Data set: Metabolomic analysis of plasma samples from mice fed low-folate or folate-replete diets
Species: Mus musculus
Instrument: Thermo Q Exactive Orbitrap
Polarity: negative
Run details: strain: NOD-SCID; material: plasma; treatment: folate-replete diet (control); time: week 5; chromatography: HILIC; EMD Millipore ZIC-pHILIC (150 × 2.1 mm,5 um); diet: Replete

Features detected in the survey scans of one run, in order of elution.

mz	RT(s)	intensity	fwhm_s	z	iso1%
233.925	973	1.3e5	151	-	-
467.142	975	3.5e4	58	-	-
90.972	977	1.3e5	320	-	-
313.932	977	2.8e4	103	-	-
94.993	981	1.5e5	111	-	-
234.922	981	1.0e5	138	-	-
329.926	983	3.3e4	170	-	-
114.936	986	4.3e4	12	-	-
115.077	987	2.4e5	21	-	-
140.966	987	5.3e4	207	-	-
156.952	988	3.7e4	149	-	-
121.030	992	2.8e5	7	-	-
156.944	992	1.7e5	202	-	-
196.904	992	2.8e4	125	-	-
135.946	994	3.3e4	125	-	-
115.077	998	2.6e5	15	-	-
250.948	998	1.3e5	196	-	-
420.856	998	3.7e4	182	-	-
328.926	1002	1.9e5	200	-	-
414.847	1004	5.4e4	171	-	-
170.997	1010	1.9e5	137	-	-
332.898	1012	2.7e4	108	-	-
174.955	1015	2.1e5	168	-	-
232.937	1015	2.9e4	133	-	-
115.077	1017	2.4e5	29	-	-
138.942	1018	4.0e4	172	-	-
136.992	1018	2.9e4	82	-	-
156.956	1021	7.6e4	196	-	-
114.937	1022	4.1e4	31	-	-
436.829	1022	3.8e4	102	-	-
224.916	1022	3.5e4	76	-	-
80.965	1024	2.2e5	68	-	-
125.900	1030	7.5e4	45	-	-
196.867	1030	2.9e4	141	-	-
172.971	1033	7.6e4	178	-	-
290.030	1035	3.9e4	200	-	-
180.959	1038	1.0e5	202	-	-
360.889	1038	4.1e4	71	-	-
94.993	1039	1.8e5	48	-	-
246.931	1039	9.3e4	99	1	16
